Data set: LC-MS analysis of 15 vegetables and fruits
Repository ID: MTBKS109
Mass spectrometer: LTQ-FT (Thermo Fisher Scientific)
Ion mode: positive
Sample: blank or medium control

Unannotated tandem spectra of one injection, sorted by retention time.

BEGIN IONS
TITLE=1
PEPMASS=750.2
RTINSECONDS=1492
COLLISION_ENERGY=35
676.7 461
677.7 844
705.7 999
722.5 530
730.7 639
731.7 421
END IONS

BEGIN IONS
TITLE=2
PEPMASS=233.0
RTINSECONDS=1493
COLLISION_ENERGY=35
176.8 29
191.8 999
209.8 115
215.0 32
217.9 134
END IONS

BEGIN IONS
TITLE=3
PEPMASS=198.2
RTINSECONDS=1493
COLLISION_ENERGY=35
66.8 197
68.9 658
71.0 91
71.9 245
76.9 50
78.8 165
80.9 579
82.9 999
83.9 61
84.9 76
85.9 148
92.9 524
94.9 515
95.9 101
96.8 984
99.9 383
104.9 104
105.9 133
106.9 567
108.9 134
110.9 392
114.0 369
119.8 53
121.0 567
123.0 69
124.3 54
124.9 179
128.0 313
135.1 120
138.0 65
139.1 125
142.1 103
156.0 165
156.9 111
163.0 137
180.0 361
END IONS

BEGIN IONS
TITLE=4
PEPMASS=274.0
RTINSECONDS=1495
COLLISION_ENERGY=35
106.9 179
120.8 201
135.3 102
136.7 78
138.2 99
145.9 132
147.1 395
148.0 110
149.1 713
151.1 109
157.3 136
160.9 348
163.1 695
169.9 80
173.1 82
175.1 153
177.1 387
189.0 306
189.9 123
191.1 132
203.2 698
204.1 362
210.6 83
215.2 110
217.1 512
218.3 95
229.0 124
232.6 823
239.3 82
240.0 73
246.2 151
250.9 252
255.2 358
256.0 999
257.3 99
258.6 84
END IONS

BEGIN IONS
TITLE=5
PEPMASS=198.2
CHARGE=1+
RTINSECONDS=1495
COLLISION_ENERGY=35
66.9 224
68.9 494
70.9 65
71.8 227
78.9 248
80.9 510
82.3 120
82.9 999
83.9 57
84.9 58
85.9 224
92.9 378
95.0 518
96.9 978
99.0 49
99.9 333
105.8 143
106.9 620
109.1 107
110.0 55
110.9 454
113.9 492
120.9 480
123.0 95
124.0 87
125.0 273
128.0 303
134.9 136
137.1 44
139.0 120
142.2 180
156.0 127
156.7 180
163.1 210
180.0 252
181.1 110
END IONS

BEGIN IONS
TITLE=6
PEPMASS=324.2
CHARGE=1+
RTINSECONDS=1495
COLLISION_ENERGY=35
268.1 277
269.1 999
307.0 48
308.2 23
END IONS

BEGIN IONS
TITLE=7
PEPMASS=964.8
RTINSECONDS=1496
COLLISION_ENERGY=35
574.2 452
625.4 228
683.9 549
711.7 168
815.8 545
956.4 126
964.4 999
END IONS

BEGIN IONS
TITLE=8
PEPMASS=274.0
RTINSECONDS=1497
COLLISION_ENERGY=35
94.9 183
107.1 201
108.8 226
122.8 114
132.7 122
135.1 261
138.1 123
145.2 230
147.8 129
149.0 999
149.9 122
161.0 242
163.1 432
164.2 140
175.0 171
175.7 89
177.3 645
178.2 395
187.9 195
189.1 162
190.2 224
191.0 337
201.4 242
203.1 135
210.3 156
214.2 107
215.3 173
217.3 761
218.3 99
231.4 174
232.8 642
244.4 163
251.0 214
254.2 102
255.3 686
256.0 981
END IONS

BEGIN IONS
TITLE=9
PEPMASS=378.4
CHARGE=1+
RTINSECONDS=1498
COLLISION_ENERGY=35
193.0 34
202.4 22
227.3 36
238.3 24
286.0 35
288.9 49
307.3 27
308.3 25
314.9 58
315.8 23
332.1 44
333.1 999
337.0 155
337.8 36
350.3 36
360.2 87
361.1 75
363.1 44
END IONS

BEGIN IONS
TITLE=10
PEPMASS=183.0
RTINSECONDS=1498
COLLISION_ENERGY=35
141.9 999
165.0 29
END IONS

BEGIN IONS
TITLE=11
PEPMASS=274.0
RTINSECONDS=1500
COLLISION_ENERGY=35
94.9 237
110.1 103
120.8 150
123.0 152
135.1 344
137.1 213
149.0 643
150.0 148
156.9 102
160.9 231
163.1 471
165.1 135
175.1 335
177.1 355
178.0 187
189.0 414
191.0 307
192.1 238
201.0 313
203.1 232
204.2 275
217.1 616
218.0 147
227.9 182
229.0 138
230.0 233
231.1 192
232.7 829
241.1 113
245.1 184
246.0 169
250.8 208
255.4 640
256.2 999
257.0 104
258.0 180
END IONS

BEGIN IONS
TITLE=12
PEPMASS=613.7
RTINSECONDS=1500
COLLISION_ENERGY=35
264.7 62
280.4 58
285.3 62
305.3 217
306.2 285
307.3 999
308.4 349
324.2 117
325.1 108
332.0 175
349.9 165
458.1 93
464.3 122
473.5 75
476.5 132
522.1 74
525.4 319
567.1 113
568.4 121
572.5 372
573.3 94
595.4 397
596.1 159
END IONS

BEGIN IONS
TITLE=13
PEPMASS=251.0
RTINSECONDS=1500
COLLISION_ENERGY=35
81.8 33
110.2 30
117.0 74
133.0 39
134.9 24
145.2 22
149.1 21
165.5 23
167.0 23
175.0 125
181.2 48
189.2 36
191.1 32
193.1 37
195.1 179
205.0 110
208.9 118
209.8 665
219.1 39
223.0 33
228.0 144
233.1 999
234.9 250
236.1 100
250.7 41
END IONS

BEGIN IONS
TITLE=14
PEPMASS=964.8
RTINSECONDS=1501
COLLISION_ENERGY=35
625.7 110
683.8 999
951.5 386
END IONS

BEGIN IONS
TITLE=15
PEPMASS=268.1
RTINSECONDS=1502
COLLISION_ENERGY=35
83.0 24
95.0 21
106.8 20
110.1 34
121.9 66
123.2 20
125.1 21
136.0 485
137.1 20
140.7 21
144.2 43
155.0 38
158.2 28
183.0 22
187.1 30
194.0 101
195.9 43
196.8 82
199.3 28
205.2 21
209.2 49
212.1 745
214.2 27
222.1 110
223.0 62
224.9 86
226.8 631
232.9 49
235.8 48
239.4 44
244.9 84
249.9 999
252.0 85
252.9 89
268.4 137
END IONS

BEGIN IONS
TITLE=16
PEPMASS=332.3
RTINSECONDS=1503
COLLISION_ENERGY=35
122.7 78
137.1 43
176.2 25
180.0 45
191.0 28
209.3 27
217.1 24
218.0 29
235.1 37
240.3 24
251.1 38
272.1 26
273.0 25
274.3 36
285.8 92
287.1 299
289.2 73
290.9 248
291.9 83
295.4 33
304.1 85
312.1 26
313.9 999
315.0 134
315.9 30
END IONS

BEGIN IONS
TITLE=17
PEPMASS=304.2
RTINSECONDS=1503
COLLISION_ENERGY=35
86.8 26
110.5 20
117.8 20
127.1 25
134.5 45
166.0 21
182.9 36
188.3 26
191.8 22
193.1 64
212.1 38
218.9 29
224.3 36
227.0 23
235.3 20
246.0 22
247.4 74
257.9 99
258.9 140
260.8 44
262.7 999
263.9 339
265.6 77
267.9 33
273.9 54
280.7 65
281.7 38
285.2 32
286.2 371
286.8 790
289.2 24
END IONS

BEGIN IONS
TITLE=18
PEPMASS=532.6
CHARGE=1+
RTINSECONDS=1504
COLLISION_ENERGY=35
225.2 49
279.5 24
282.4 999
283.4 128
294.3 49
382.9 104
391.2 24
401.8 76
404.0 82
420.2 64
434.2 38
447.2 30
459.5 43
463.5 67
465.3 41
467.7 33
485.9 37
487.4 446
491.2 183
496.8 163
497.7 91
505.3 52
514.8 165
515.6 90
523.5 44
532.8 209
END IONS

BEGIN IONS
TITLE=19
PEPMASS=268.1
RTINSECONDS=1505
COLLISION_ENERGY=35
82.9 31
83.8 21
95.1 43
97.0 52
111.1 31
121.0 27
123.1 25
135.8 240
141.8 33
153.9 25
164.9 28
168.8 46
182.8 26
185.1 61
194.1 92
195.1 28
196.0 32
197.2 28
204.9 42
206.1 30
211.1 40
212.0 770
221.9 34
223.2 109
224.1 35
225.1 73
226.9 681
230.9 21
235.8 39
238.9 24
244.9 35
250.0 999
252.6 165
259.2 39
268.0 67
END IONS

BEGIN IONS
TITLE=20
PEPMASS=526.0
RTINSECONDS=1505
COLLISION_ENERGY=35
221.1 468
235.1 352
243.0 296
292.0 263
309.2 556
316.7 114
323.1 551
327.4 499
341.2 372
367.0 616
385.2 144
399.0 188
420.9 198
466.7 599
480.6 391
481.4 586
485.1 352
486.6 188
498.7 297
509.2 999
END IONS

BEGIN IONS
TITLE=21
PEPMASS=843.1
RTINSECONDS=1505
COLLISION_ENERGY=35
650.1 999
680.0 675
824.7 544
END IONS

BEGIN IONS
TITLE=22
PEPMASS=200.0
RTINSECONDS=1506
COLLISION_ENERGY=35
80.9 28
82.8 55
111.0 22
112.1 32
158.9 999
176.7 24
182.0 205
END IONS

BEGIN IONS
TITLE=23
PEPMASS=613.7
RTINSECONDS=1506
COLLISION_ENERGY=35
220.8 283
265.1 41
305.6 557
307.2 999
307.8 65
333.5 89
347.0 54
349.1 77
356.0 83
409.1 132
415.5 73
427.3 226
455.2 230
467.2 170
473.3 165
487.9 232
497.3 423
531.5 176
545.9 110
550.6 152
572.8 268
595.3 539
603.4 132
605.7 269
613.6 108
END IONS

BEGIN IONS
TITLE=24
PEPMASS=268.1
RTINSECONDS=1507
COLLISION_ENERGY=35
106.9 27
113.1 58
120.5 30
132.9 63
136.0 474
151.9 109
154.5 43
155.2 30
156.8 61
158.9 34
164.3 62
172.1 65
179.0 61
182.9 78
184.1 55
193.3 53
194.0 82
195.0 28
195.9 35
197.0 27
205.0 44
209.0 98
211.2 159
212.0 647
222.8 154
224.2 53
225.4 41
226.8 714
236.2 61
240.0 69
245.0 56
249.3 201
250.1 999
252.1 54
252.9 146
268.2 153
END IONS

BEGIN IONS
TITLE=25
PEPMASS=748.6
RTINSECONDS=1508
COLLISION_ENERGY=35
344.1 851
653.1 493
677.7 999
684.9 685
686.2 264
702.8 535
703.7 160
731.3 535
END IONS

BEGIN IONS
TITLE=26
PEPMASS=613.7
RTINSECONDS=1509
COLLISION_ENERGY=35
177.0 109
219.0 116
265.3 124
305.5 109
306.5 480
307.4 401
309.3 352
311.2 170
349.5 339
358.0 94
415.4 389
451.4 79
455.2 149
463.5 126
484.1 286
541.3 57
558.4 71
577.7 462
595.6 164
596.9 169
598.5 999
604.7 332
END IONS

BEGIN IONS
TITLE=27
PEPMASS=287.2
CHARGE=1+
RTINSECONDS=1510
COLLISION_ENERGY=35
92.8 83
110.8 168
119.1 104
120.9 87
146.9 105
149.1 172
159.1 103
160.9 145
163.1 265
165.1 97
173.0 115
177.0 120
185.2 182
187.2 80
199.0 316
202.9 72
213.0 81
217.1 95
218.1 69
225.0 259
227.1 86
231.2 176
241.2 151
241.8 82
243.0 131
245.2 152
246.2 71
255.2 140
258.8 150
268.6 135
269.3 999
270.2 102
270.9 193
273.0 257
278.3 96
280.3 220
END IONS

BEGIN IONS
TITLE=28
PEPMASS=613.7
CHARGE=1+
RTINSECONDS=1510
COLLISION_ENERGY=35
221.2 372
223.2 143
270.0 99
277.3 337
305.6 306
306.4 332
307.4 999
309.9 424
329.3 181
353.2 398
357.2 61
371.2 162
429.1 188
455.1 498
484.3 99
555.1 124
572.6 69
578.6 268
595.7 221
613.7 312
END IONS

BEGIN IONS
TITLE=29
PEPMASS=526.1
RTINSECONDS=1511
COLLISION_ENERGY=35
176.9 146
219.0 258
237.2 253
255.2 167
258.6 122
265.1 148
309.3 285
316.1 144
326.9 295
333.8 516
337.1 87
341.2 155
367.0 647
368.3 292
374.1 155
384.3 178
385.4 999
414.3 171
434.0 298
446.0 230
464.9 423
480.0 662
481.2 425
484.7 180
488.4 341
489.9 144
497.2 155
504.1 273
508.2 891
509.2 470
END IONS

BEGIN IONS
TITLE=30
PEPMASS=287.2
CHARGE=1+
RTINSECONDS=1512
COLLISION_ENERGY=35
101.1 106
110.9 75
121.1 99
123.0 186
124.9 108
135.1 81
145.1 123
146.9 78
149.0 140
159.2 76
161.1 55
162.9 300
173.9 55
176.9 66
187.0 109
191.1 59
199.0 149
203.0 110
214.2 66
223.0 93
224.8 196
227.2 183
231.2 157
241.2 126
243.9 58
245.4 279
246.2 147
246.9 64
248.9 113
259.2 322
269.1 999
270.0 122
271.0 186
272.1 254
275.4 70
281.6 86
END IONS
